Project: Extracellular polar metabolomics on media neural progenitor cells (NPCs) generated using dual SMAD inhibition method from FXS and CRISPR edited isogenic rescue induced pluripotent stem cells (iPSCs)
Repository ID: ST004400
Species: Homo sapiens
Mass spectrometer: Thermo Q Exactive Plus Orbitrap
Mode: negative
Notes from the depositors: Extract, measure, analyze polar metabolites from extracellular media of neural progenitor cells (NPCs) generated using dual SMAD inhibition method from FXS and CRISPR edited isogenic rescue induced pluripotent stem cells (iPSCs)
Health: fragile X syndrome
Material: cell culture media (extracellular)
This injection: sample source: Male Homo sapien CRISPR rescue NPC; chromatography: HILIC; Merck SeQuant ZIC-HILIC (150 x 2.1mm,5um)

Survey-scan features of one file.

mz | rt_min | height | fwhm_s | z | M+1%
195.926 | 10.94 | 2.2e5 | 10 | - | -
156.926 | 10.94 | 1.7e5 | 13 | - | -
330.842 | 10.94 | 1.1e5 | 12 | - | -
94.950 | 10.94 | 9.7e4 | 81 | - | -
94.988 | 10.94 | 8.3e4 | 9 | - | -
180.980 | 10.94 | 6.3e4 | 20 | - | -
175.936 | 10.96 | 5.7e5 | 12 | - | -
96.928 | 10.96 | 2.1e5 | 13 | - | -
176.941 | 10.96 | 1.4e5 | 13 | - | -
139.003 | 10.96 | 8.2e4 | 6 | - | -
238.891 | 10.96 | 8.1e4 | 13 | - | -
86.939 | 10.96 | 6.6e4 | 14 | - | -
96.962 | 10.99 | 4.4e5 | 9 | - | -
96.969 | 10.99 | 1.3e5 | 9 | - | -
487.089 | 10.99 | 1.0e5 | 16 | 1 | 23
95.012 | 10.99 | 1.0e5 | 17 | - | -
168.980 | 10.99 | 6.2e4 | 7 | - | -
270.925 | 11.01 | 6.3e5 | 7 | - | -
191.019 | 11.01 | 4.1e5 | 20 | - | -
94.976 | 11.01 | 1.3e5 | 4 | - | -
94.003 | 11.01 | 1.1e5 | 10 | - | -
138.030 | 11.01 | 1.0e5 | 7 | - | -
152.045 | 11.01 | 9.3e4 | 7 | - | -
170.045 | 11.01 | 7.7e4 | 7 | - | -
272.922 | 11.01 | 7.1e4 | 5 | - | -
211.073 | 11.01 | 6.8e4 | 9 | - | -
253.914 | 11.02 | 4.4e5 | 7 | 1 | 18
254.911 | 11.02 | 4.0e5 | 7 | - | -
87.007 | 11.04 | 7.2e5 | 25 | - | -
348.903 | 11.04 | 5.5e5 | 6 | 1 | 13
94.992 | 11.04 | 4.8e5 | 9 | - | -
330.892 | 11.04 | 4.3e5 | 4 | 1 | 13
94.971 | 11.04 | 1.7e5 | 17 | - | -
94.976 | 11.04 | 1.6e5 | 12 | - | -
366.927 | 11.04 | 1.2e5 | 12 | - | -
262.953 | 11.04 | 1.2e5 | 6 | - | -
248.080 | 11.04 | 1.1e5 | 10 | 2 | 29
153.981 | 11.04 | 8.6e4 | 6 | - | -
204.981 | 11.04 | 8.0e4 | 7 | - | -
408.870 | 11.04 | 7.6e4 | 4 | - | -
